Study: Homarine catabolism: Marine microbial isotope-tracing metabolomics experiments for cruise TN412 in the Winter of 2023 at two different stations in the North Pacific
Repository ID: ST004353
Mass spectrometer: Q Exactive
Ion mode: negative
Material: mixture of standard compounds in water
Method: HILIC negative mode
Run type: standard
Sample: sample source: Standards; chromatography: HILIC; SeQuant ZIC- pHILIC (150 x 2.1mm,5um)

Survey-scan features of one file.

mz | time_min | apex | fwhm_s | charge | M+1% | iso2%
187.073 | 6.13 | 8.0e4 | 27 | - | - | -
199.073 | 6.13 | 7.9e4 | 7 | - | - | -
188.057 | 6.13 | 7.9e4 | 15 | - | - | -
139.050 | 6.13 | 7.0e4 | 10 | - | - | -
176.057 | 6.13 | 6.2e4 | 5 | - | - | -
201.089 | 6.13 | 6.1e4 | 21 | - | - | -
228.088 | 6.13 | 6.1e4 | 26 | - | - | -
73.016 | 6.13 | 6.0e4 | 38 | - | - | -
205.073 | 6.13 | 5.2e4 | 31 | - | - | -
71.013 | 6.13 | 4.7e4 | 33 | - | - | -
119.048 | 6.13 | 4.3e4 | 19 | - | - | -
187.098 | 6.13 | 4.0e4 | 5 | - | - | -
96.044 | 6.14 | 5.0e4 | 36 | - | - | -
131.043 | 6.17 | 5.3e4 | 15 | - | - | -
108.044 | 6.17 | 4.7e4 | 38 | - | - | -
61.027 | 6.19 | 6.2e4 | 12 | - | - | -
101.034 | 6.19 | 4.3e4 | 23 | - | - | -
134.046 | 6.20 | 1.9e5 | 12 | - | - | -
80.916 | 6.20 | 4.9e4 | 40 | - | - | -
61.004 | 6.22 | 7.1e4 | 29 | - | - | -
178.073 | 6.22 | 5.3e4 | 20 | - | - | -
187.081 | 6.22 | 4.0e4 | 10 | - | - | -
293.176 | 6.23 | 6.6e4 | 81 | - | - | -
137.046 | 6.23 | 5.8e4 | 5 | - | - | -
176.046 | 6.23 | 4.2e4 | 12 | - | - | -
112.984 | 6.23 | 4.1e4 | 5 | - | - | -
80.024 | 6.23 | 3.9e4 | 18 | - | - | -
110.071 | 6.25 | 5.4e4 | 35 | - | - | -
170.046 | 6.25 | 4.3e4 | 9 | - | - | -
241.084 | 6.26 | 4.4e4 | 8 | - | - | -
136.039 | 6.29 | 2.8e5 | 23 | - | - | -
92.049 | 6.29 | 1.5e5 | 43 | - | - | -
311.169 | 6.29 | 4.6e4 | 21 | - | - | -
61.115 | 6.31 | 1.5e5 | 18 | - | - | -
93.019 | 6.32 | 4.3e4 | 15 | - | - | -
255.100 | 6.32 | 3.8e4 | 8 | - | - | -
61.043 | 6.32 | 3.8e4 | 12 | - | - | -
243.100 | 6.32 | 3.8e4 | 8 | - | - | -
138.019 | 6.34 | 4.6e4 | 19 | - | - | -
61.027 | 6.35 | 8.0e4 | 12 | - | - | -
114.935 | 6.40 | 3.8e4 | 5 | - | - | -
149.082 | 6.41 | 5.2e4 | 18 | - | - | -
227.201 | 6.41 | 3.5e4 | 8 | - | - | -
134.046 | 6.43 | 1.1e5 | 6 | - | - | -
454.150 | 6.43 | 5.9e4 | 20 | - | - | -
134.054 | 6.43 | 4.2e4 | 17 | - | - | -
61.037 | 6.44 | 7.4e4 | 9 | - | - | -
307.061 | 6.44 | 5.7e4 | 22 | - | - | -
171.138 | 6.44 | 4.6e4 | 42 | - | - | -
509.114 | 6.44 | 3.5e4 | 9 | - | - | -
151.050 | 6.46 | 4.2e4 | 11 | - | - | -
413.168 | 6.46 | 4.2e4 | 6 | - | - | -
110.023 | 6.47 | 7.7e4 | 27 | - | - | -
487.132 | 6.47 | 7.6e4 | 16 | - | - | -
196.062 | 6.47 | 5.2e4 | 22 | - | - | -
78.918 | 6.47 | 3.8e4 | 28 | - | - | -
108.044 | 6.47 | 3.7e4 | 16 | - | - | -
164.065 | 6.47 | 3.5e4 | 12 | - | - | -
305.037 | 6.49 | 8.9e4 | 21 | - | - | -
135.970 | 6.49 | 8.4e4 | 29 | - | - | -
61.036 | 6.49 | 6.6e4 | 40 | - | - | -
327.044 | 6.49 | 4.0e4 | 6 | - | - | -
239.140 | 6.50 | 6.8e4 | 108 | - | - | -
114.934 | 6.50 | 5.1e4 | 9 | - | - | -
85.039 | 6.50 | 4.1e4 | 12 | - | - | -
112.016 | 6.50 | 3.7e4 | 9 | - | - | -
77.968 | 6.52 | 4.3e4 | 15 | - | - | -
115.039 | 6.52 | 3.8e4 | 25 | - | - | -
112.022 | 6.54 | 1.7e5 | 21 | - | - | -
281.036 | 6.54 | 7.6e4 | 19 | - | - | -
473.283 | 6.54 | 3.9e4 | 44 | - | - | -
265.044 | 6.55 | 1.6e5 | 21 | - | - | -
187.073 | 6.55 | 4.5e4 | 19 | - | - | -
148.112 | 6.55 | 3.8e4 | 14 | - | - | -
152.082 | 6.55 | 3.7e4 | 5 | - | - | -
137.054 | 6.55 | 3.5e4 | 12 | - | - | -
76.003 | 6.58 | 8.4e4 | 11 | - | - | -
227.105 | 6.58 | 4.9e4 | 17 | - | - | -
143.035 | 6.58 | 4.1e4 | 15 | - | - | -
71.013 | 6.60 | 4.0e4 | 17 | - | - | -
279.039 | 6.62 | 1.7e5 | 21 | - | - | -
142.050 | 6.62 | 1.3e5 | 25 | - | - | -
126.904 | 6.65 | 1.6e5 | 35 | - | - | -
61.001 | 6.66 | 1.9e5 | 5 | - | - | -
283.630 | 6.66 | 3.8e4 | 48 | - | - | -
87.044 | 6.68 | 2.6e5 | 259 | - | - | -
337.906 | 6.68 | 4.2e4 | 12 | - | - | -
135.066 | 6.69 | 3.0e5 | 4 | - | - | -
225.089 | 6.69 | 1.5e5 | 4 | - | - | -
160.062 | 6.69 | 1.5e5 | 4 | - | - | -
119.024 | 6.69 | 1.4e5 | 4 | - | - | -
173.046 | 6.69 | 1.4e5 | 4 | - | - | -
201.078 | 6.69 | 1.3e5 | 4 | - | - | -
178.061 | 6.69 | 1.1e5 | 6 | - | - | -
191.093 | 6.69 | 1.1e5 | 4 | - | - | -
133.059 | 6.69 | 1.1e5 | 5 | - | - | -
174.066 | 6.69 | 9.5e4 | 20 | - | - | -
61.027 | 6.69 | 9.0e4 | 12 | - | - | -
204.088 | 6.69 | 8.2e4 | 7 | - | - | -
147.030 | 6.69 | 7.8e4 | 5 | - | - | -
191.057 | 6.69 | 7.3e4 | 8 | - | - | -
137.046 | 6.69 | 7.2e4 | 13 | - | - | -
200.057 | 6.69 | 6.6e4 | 5 | - | - | -
154.061 | 6.69 | 5.3e4 | 5 | - | - | -
243.100 | 6.69 | 4.1e4 | 20 | - | - | -
124.035 | 6.69 | 3.8e4 | 6 | - | - | -
164.057 | 6.69 | 3.8e4 | 9 | - | - | -
96.959 | 6.71 | 5.1e4 | 7 | - | - | -
437.087 | 6.72 | 4.4e4 | 9 | - | - | -
293.176 | 6.74 | 3.8e4 | 18 | - | - | -
61.017 | 6.75 | 3.8e5 | 9 | - | - | -
61.115 | 6.75 | 1.7e5 | 18 | - | - | -
212.239 | 6.75 | 3.6e4 | 9 | - | - | -
85.039 | 6.79 | 5.0e4 | 10 | - | - | -
228.932 | 6.81 | 5.8e4 | 24 | - | - | -
162.959 | 6.82 | 6.3e4 | 29 | - | - | -
206.046 | 6.82 | 6.0e4 | 33 | - | - | -
114.935 | 6.82 | 5.4e4 | 10 | - | - | -
138.018 | 6.82 | 5.0e4 | 56 | - | - | -
171.138 | 6.82 | 4.1e4 | 22 | - | - | -
78.966 | 6.82 | 3.8e4 | 27 | - | - | -
134.059 | 6.82 | 3.5e4 | 7 | - | - | -
272.019 | 6.84 | 4.5e4 | 16 | - | - | -
188.939 | 6.85 | 5.3e4 | 21 | - | - | -
122.966 | 6.87 | 8.6e4 | 21 | - | - | -
129.091 | 6.87 | 4.1e4 | 14 | - | - | -
175.062 | 6.88 | 3.4e5 | 4 | - | - | -
135.067 | 6.88 | 3.3e5 | 4 | - | - | -
90.009 | 6.88 | 3.1e5 | 5 | - | - | -
108.019 | 6.88 | 2.5e5 | 4 | - | - | -
177.077 | 6.88 | 2.4e5 | 4 | - | - | -
161.046 | 6.88 | 2.0e5 | 4 | - | - | -
189.077 | 6.88 | 1.8e5 | 4 | - | - | -
119.024 | 6.88 | 1.6e5 | 6 | - | - | -
134.071 | 6.88 | 1.5e5 | 4 | - | - | -
125.034 | 6.88 | 1.5e5 | 4 | - | - | -
160.062 | 6.88 | 1.5e5 | 4 | - | - | -
148.062 | 6.88 | 1.4e5 | 4 | - | - | -
158.046 | 6.88 | 1.3e5 | 3 | - | - | -
179.057 | 6.88 | 1.3e5 | 5 | - | - | -
84.019 | 6.88 | 1.2e5 | 7 | - | - | -
225.089 | 6.88 | 1.2e5 | 6 | - | - | -
133.059 | 6.88 | 1.1e5 | 6 | - | - | -
149.082 | 6.88 | 9.7e4 | 5 | - | - | -
164.046 | 6.88 | 9.2e4 | 5 | - | - | -
109.051 | 6.88 | 8.9e4 | 4 | - | - | -
112.039 | 6.88 | 7.8e4 | 6 | - | - | -
112.050 | 6.88 | 7.5e4 | 5 | - | - | -
95.060 | 6.88 | 5.8e4 | 11 | - | - | -
125.071 | 6.88 | 5.1e4 | 10 | - | - | -
93.017 | 6.88 | 4.6e4 | 13 | - | - | -
114.935 | 6.88 | 3.9e4 | 6 | - | - | -
211.911 | 6.91 | 8.0e4 | 13 | - | - | -
212.235 | 6.91 | 6.5e4 | 13 | - | - | -
61.969 | 6.91 | 3.7e4 | 7 | - | - | -
114.934 | 6.94 | 4.5e4 | 14 | - | - | -
214.081 | 6.96 | 1.2e5 | 13 | - | - | -
151.039 | 6.98 | 3.8e4 | 31 | - | - | -
312.011 | 6.98 | 3.5e4 | 18 | - | - | -
61.027 | 6.99 | 8.2e4 | 28 | - | - | -
94.003 | 6.99 | 4.5e4 | 17 | - | - | -
163.062 | 7.01 | 2.7e5 | 10 | - | - | -
135.067 | 7.01 | 2.2e5 | 4 | - | - | -
202.073 | 7.01 | 8.1e4 | 6 | - | - | -
123.019 | 7.01 | 5.4e4 | 8 | - | - | -
151.061 | 7.01 | 4.0e4 | 7 | - | - | -
96.959 | 7.01 | 3.9e4 | 10 | - | - | -
93.045 | 7.02 | 4.6e4 | 11 | - | - | -
117.928 | 7.04 | 4.6e4 | 115 | - | - | -
72.008 | 7.04 | 3.9e4 | 33 | - | - | -
172.957 | 7.05 | 2.1e5 | 69 | - | - | -
146.965 | 7.08 | 8.6e4 | 19 | - | - | -
471.943 | 7.10 | 6.3e4 | 43 | - | - | -
293.176 | 7.10 | 4.0e4 | 21 | - | - | -
129.055 | 7.10 | 3.6e4 | 5 | - | - | -
154.946 | 7.11 | 9.1e4 | 41 | - | - | -
114.935 | 7.11 | 4.7e4 | 11 | - | - | -
197.005 | 7.13 | 9.4e4 | 19 | - | - | -
171.138 | 7.13 | 3.6e4 | 16 | - | - | -
136.033 | 7.14 | 1.7e5 | 13 | - | - | -
346.119 | 7.16 | 6.4e4 | 13 | - | - | -
146.024 | 7.16 | 3.7e4 | 29 | - | - | -
157.012 | 7.17 | 3.2e5 | 16 | 1 | 15 | -
293.052 | 7.17 | 1.3e5 | 9 | - | - | -
315.034 | 7.17 | 7.3e4 | 11 | - | - | -
337.016 | 7.17 | 5.1e4 | 10 | - | - | -
61.004 | 7.17 | 5.1e4 | 7 | - | - | -
169.097 | 7.19 | 1.7e5 | 133 | - | - | -
220.008 | 7.19 | 8.6e4 | 12 | - | - | -
112.998 | 7.19 | 4.2e4 | 22 | - | - | -
61.001 | 7.20 | 2.0e5 | 8 | - | - | -
136.027 | 7.20 | 4.5e4 | 13 | - | - | -
324.075 | 7.22 | 4.8e4 | 11 | - | - | -
95.024 | 7.25 | 4.1e5 | 7 | - | - | -
135.067 | 7.25 | 3.6e5 | 6 | - | - | -
110.035 | 7.25 | 3.3e5 | 9 | - | - | -
175.062 | 7.25 | 3.1e5 | 7 | - | - | -
108.019 | 7.25 | 2.9e5 | 6 | - | - | -
97.040 | 7.25 | 2.6e5 | 7 | - | - | -
177.077 | 7.25 | 2.6e5 | 8 | - | - | -
160.062 | 7.25 | 2.5e5 | 4 | - | - | -
130.086 | 7.25 | 2.4e5 | 5 | - | - | -
134.071 | 7.25 | 2.4e5 | 6 | - | - | -
67.029 | 7.25 | 2.2e5 | 8 | - | - | -
125.035 | 7.25 | 2.2e5 | 8 | - | - | -
172.062 | 7.25 | 2.0e5 | 7 | - | - | -
161.046 | 7.25 | 1.9e5 | 7 | - | - | -
74.993 | 7.25 | 1.9e5 | 19 | - | - | -
84.019 | 7.25 | 1.7e5 | 4 | - | - | -
202.073 | 7.25 | 1.7e5 | 6 | - | - | -
94.040 | 7.25 | 1.7e5 | 5 | - | - | -
152.046 | 7.25 | 1.5e5 | 6 | - | - | -
179.057 | 7.25 | 1.3e5 | 6 | - | - | -
104.024 | 7.25 | 1.3e5 | 12 | - | - | -
174.078 | 7.25 | 1.2e5 | 6 | - | - | -
178.061 | 7.25 | 1.2e5 | 6 | - | - | -
109.051 | 7.25 | 1.2e5 | 5 | - | - | -
150.030 | 7.25 | 1.1e5 | 6 | - | - | -
137.046 | 7.25 | 1.1e5 | 3 | - | - | -
72.992 | 7.25 | 1.1e5 | 6 | - | - | -
151.062 | 7.25 | 1.1e5 | 8 | - | - | -
127.050 | 7.25 | 1.0e5 | 10 | - | - | -
140.045 | 7.25 | 8.8e4 | 7 | - | - | -
203.093 | 7.25 | 8.4e4 | 7 | - | - | -
149.082 | 7.25 | 8.2e4 | 6 | - | - | -
94.003 | 7.25 | 8.2e4 | 5 | - | - | -
188.057 | 7.25 | 7.9e4 | 6 | - | - | -
117.019 | 7.25 | 7.3e4 | 7 | - | - | -
193.072 | 7.25 | 7.0e4 | 6 | - | - | -
243.099 | 7.25 | 6.6e4 | 4 | - | - | -
85.039 | 7.25 | 6.6e4 | 6 | - | - | -
187.073 | 7.25 | 6.5e4 | 5 | - | - | -
191.057 | 7.25 | 6.4e4 | 8 | - | - | -
112.050 | 7.25 | 6.2e4 | 6 | - | - | -
177.041 | 7.25 | 6.0e4 | 7 | - | - | -
101.034 | 7.25 | 4.9e4 | 14 | - | - | -
139.061 | 7.25 | 4.3e4 | 6 | - | - | -
108.045 | 7.25 | 4.1e4 | 5 | - | - | -
95.975 | 7.27 | 4.2e4 | 40 | - | - | -
119.024 | 7.28 | 1.8e5 | 6 | - | - | -
216.089 | 7.28 | 1.3e5 | 6 | - | - | -
184.062 | 7.28 | 1.2e5 | 7 | - | - | -
239.105 | 7.28 | 6.9e4 | 7 | - | - | -
117.045 | 7.28 | 6.0e4 | 7 | - | - | -
147.030 | 7.28 | 5.7e4 | 11 | - | - | -
176.057 | 7.28 | 5.6e4 | 6 | - | - | -
230.104 | 7.28 | 5.6e4 | 6 | - | - | -
242.104 | 7.28 | 5.3e4 | 6 | - | - | -
169.051 | 7.28 | 5.1e4 | 8 | - | - | -
176.082 | 7.28 | 4.8e4 | 6 | - | - | -
114.935 | 7.28 | 4.4e4 | 20 | - | - | -
211.073 | 7.28 | 4.3e4 | 6 | - | - | -
186.078 | 7.30 | 2.4e5 | 7 | - | - | -
96.055 | 7.30 | 1.8e5 | 12 | - | - | -
198.078 | 7.30 | 1.6e5 | 6 | - | - | -
160.051 | 7.30 | 1.2e5 | 6 | - | - | -
190.073 | 7.30 | 1.1e5 | 7 | - | - | -
77.968 | 7.30 | 5.2e4 | 57 | - | - | -
151.050 | 7.30 | 5.2e4 | 8 | - | - | -
159.030 | 7.30 | 5.1e4 | 6 | - | - | -
129.091 | 7.30 | 4.7e4 | 28 | - | - | -
93.045 | 7.30 | 4.0e4 | 5 | - | - | -
128.034 | 7.31 | 4.2e4 | 21 | - | - | -
100.003 | 7.31 | 3.5e4 | 22 | - | - | -
78.966 | 7.36 | 4.0e4 | 5 | - | - | -
212.236 | 7.39 | 5.4e4 | 27 | - | - | -
188.939 | 7.39 | 4.7e4 | 14 | - | - | -
149.082 | 7.40 | 4.6e4 | 10 | - | - | -
151.039 | 7.40 | 4.1e4 | 17 | - | - | -
176.082 | 7.40 | 4.0e4 | 11 | - | - | -
148.112 | 7.40 | 4.0e4 | 10 | - | - | -
61.027 | 7.42 | 7.1e4 | 19 | - | - | -
71.013 | 7.42 | 3.8e4 | 7 | - | - | -
61.001 | 7.43 | 3.5e5 | 7 | - | - | -
228.932 | 7.43 | 4.3e4 | 8 | - | - | -
128.034 | 7.49 | 3.7e4 | 8 | - | - | -
191.057 | 7.51 | 4.8e4 | 7 | - | - | -
93.033 | 7.52 | 2.5e5 | 257 | - | - | -
350.027 | 7.52 | 1.3e5 | 22 | - | - | -
74.992 | 7.52 | 9.9e4 | 6 | - | - | -
239.105 | 7.52 | 3.7e4 | 17 | - | - | -
471.943 | 7.54 | 5.1e4 | 5 | - | - | -
61.002 | 7.57 | 1.8e5 | 6 | - | - | -
114.935 | 7.57 | 4.8e4 | 14 | - | - | -
337.906 | 7.57 | 4.5e4 | 8 | - | - | -
238.127 | 7.57 | 3.9e4 | 36 | - | - | -
149.054 | 7.59 | 5.3e4 | 7 | - | - | -
177.077 | 7.60 | 2.6e5 | 19 | - | - | -
61.115 | 7.60 | 1.8e5 | 9 | - | - | -
165.077 | 7.60 | 1.3e5 | 23 | - | - | -
162.078 | 7.60 | 1.2e5 | 14 | - | - | -
107.037 | 7.60 | 8.3e4 | 5 | - | - | -
84.044 | 7.60 | 8.2e4 | 20 | - | - | -
123.066 | 7.60 | 7.5e4 | 16 | - | - | -
131.043 | 7.60 | 4.5e4 | 5 | - | - | -
85.040 | 7.62 | 5.9e4 | 18 | - | - | -
93.028 | 7.62 | 4.0e4 | 5 | - | - | -
117.038 | 7.63 | 8.6e4 | 15 | - | - | -
210.078 | 7.68 | 9.5e4 | 8 | - | - | -
211.911 | 7.68 | 6.2e4 | 7 | - | - | -
76.987 | 7.69 | 2.6e5 | 9 | - | - | -
146.071 | 7.69 | 2.4e5 | 26 | - | - | -
210.059 | 7.69 | 1.9e5 | 22 | - | - | -
114.018 | 7.69 | 1.5e5 | 22 | - | - | -
183.067 | 7.69 | 8.3e4 | 8 | - | - | -
61.027 | 7.69 | 8.1e4 | 28 | - | - | -
93.019 | 7.69 | 7.5e4 | 7 | - | - | -
134.894 | 7.69 | 4.3e4 | 5 | - | - | -
119.060 | 7.71 | 1.4e5 | 8 | - | - | -
133.059 | 7.71 | 1.2e5 | 8 | - | - | -
123.019 | 7.71 | 8.6e4 | 15 | - | - | -
112.998 | 7.71 | 8.4e4 | 7 | - | - | -
61.036 | 7.71 | 7.7e4 | 37 | - | - | -
68.024 | 7.71 | 6.1e4 | 6 | - | - | -
211.073 | 7.71 | 4.9e4 | 5 | - | - | -
155.035 | 7.71 | 4.8e4 | 7 | - | - | -
132.019 | 7.71 | 4.5e4 | 14 | - | - | -
215.068 | 7.71 | 4.4e4 | 15 | - | - | -
96.044 | 7.71 | 4.1e4 | 18 | - | - | -
112.014 | 7.71 | 3.8e4 | 13 | - | - | -
119.043 | 7.71 | 3.6e4 | 8 | - | - | -
212.132 | 7.72 | 4.1e4 | 69 | - | - | -
95.975 | 7.74 | 4.8e4 | 22 | - | - | -
78.918 | 7.74 | 4.6e4 | 19 | - | - | -
61.004 | 7.74 | 4.4e4 | 7 | - | - | -
74.993 | 7.75 | 3.9e5 | 4 | - | - | -
108.019 | 7.75 | 3.9e5 | 5 | - | - | -
111.055 | 7.75 | 3.9e5 | 15 | - | - | -
138.066 | 7.75 | 3.8e5 | 5 | - | - | -
135.067 | 7.75 | 3.7e5 | 4 | - | - | -
90.970 | 7.75 | 3.6e5 | 4 | - | - | -
108.055 | 7.75 | 3.2e5 | 5 | - | - | -
186.078 | 7.75 | 3.2e5 | 15 | - | - | -
97.040 | 7.75 | 3.2e5 | 4 | - | - | -
162.066 | 7.75 | 3.0e5 | 15 | - | - | -
121.040 | 7.75 | 3.0e5 | 15 | - | - | -
144.056 | 7.75 | 2.8e5 | 8 | - | - | -
134.071 | 7.75 | 2.8e5 | 5 | - | - | -
125.035 | 7.75 | 2.8e5 | 5 | - | - | -
149.046 | 7.75 | 2.8e5 | 5 | - | - | -
67.029 | 7.75 | 2.7e5 | 9 | - | - | -
98.024 | 7.75 | 2.6e5 | 10 | - | - | -
96.056 | 7.75 | 2.6e5 | 18 | - | - | -
173.082 | 7.75 | 2.5e5 | 9 | - | - | -
172.062 | 7.75 | 2.5e5 | 8 | - | - | -
161.046 | 7.75 | 2.4e5 | 4 | - | - | -
202.073 | 7.75 | 2.3e5 | 4 | - | - | -
160.062 | 7.75 | 2.3e5 | 4 | - | - | -
179.057 | 7.75 | 2.1e5 | 5 | - | - | -
133.040 | 7.75 | 2.0e5 | 7 | - | - | -
119.024 | 7.75 | 2.0e5 | 8 | - | - | -
137.035 | 7.75 | 2.0e5 | 8 | - | - | -
160.051 | 7.75 | 1.9e5 | 8 | - | - | -
198.078 | 7.75 | 1.9e5 | 10 | - | - | -
200.094 | 7.75 | 1.9e5 | 5 | - | - | -
187.062 | 7.75 | 1.8e5 | 10 | - | - | -
225.089 | 7.75 | 1.8e5 | 5 | - | - | -
84.019 | 7.75 | 1.8e5 | 8 | - | - | -
190.073 | 7.75 | 1.7e5 | 8 | - | - | -
174.078 | 7.75 | 1.7e5 | 5 | - | - | -
140.045 | 7.75 | 1.7e5 | 5 | - | - | -
94.040 | 7.75 | 1.7e5 | 4 | - | - | -
94.029 | 7.75 | 1.6e5 | 14 | - | - | -
139.050 | 7.75 | 1.6e5 | 4 | - | - | -
152.046 | 7.75 | 1.6e5 | 7 | - | - | -
146.035 | 7.75 | 1.6e5 | 8 | - | - | -
184.062 | 7.75 | 1.5e5 | 5 | - | - | -
174.066 | 7.75 | 1.5e5 | 8 | - | - | -
113.034 | 7.75 | 1.5e5 | 9 | - | - | -
96.008 | 7.75 | 1.4e5 | 8 | - | - | -
166.062 | 7.75 | 1.4e5 | 5 | - | - | -
161.082 | 7.75 | 1.4e5 | 9 | - | - | -
216.089 | 7.75 | 1.4e5 | 8 | - | - | -
164.046 | 7.75 | 1.4e5 | 5 | - | - | -
151.061 | 7.75 | 1.4e5 | 4 | - | - | -
173.046 | 7.75 | 1.3e5 | 14 | - | - | -
120.019 | 7.75 | 1.3e5 | 8 | - | - | -
98.035 | 7.75 | 1.3e5 | 15 | - | - | -
178.061 | 7.75 | 1.3e5 | 11 | - | - | -
94.003 | 7.75 | 1.3e5 | 5 | - | - | -
158.046 | 7.75 | 1.2e5 | 9 | - | - | -
191.093 | 7.75 | 1.2e5 | 8 | - | - | -
127.050 | 7.75 | 1.2e5 | 5 | - | - | -
104.024 | 7.75 | 1.2e5 | 8 | - | - | -
201.078 | 7.75 | 1.2e5 | 8 | - | - | -
151.050 | 7.75 | 1.2e5 | 5 | - | - | -
164.082 | 7.75 | 1.1e5 | 18 | - | - | -
188.057 | 7.75 | 1.1e5 | 15 | - | - | -
137.046 | 7.75 | 1.1e5 | 13 | - | - | -
191.057 | 7.75 | 1.0e5 | 9 | - | - | -
147.030 | 7.75 | 9.7e4 | 5 | - | - | -
228.089 | 7.75 | 9.6e4 | 11 | - | - | -
117.020 | 7.75 | 9.6e4 | 4 | - | - | -
72.992 | 7.75 | 9.4e4 | 9 | - | - | -
204.088 | 7.75 | 9.4e4 | 8 | - | - | -
110.024 | 7.75 | 9.3e4 | 12 | - | - | -
176.082 | 7.75 | 9.1e4 | 9 | - | - | -
79.029 | 7.75 | 8.9e4 | 21 | - | - | -
178.073 | 7.75 | 8.6e4 | 5 | - | - | -
158.071 | 7.75 | 8.5e4 | 17 | - | - | -
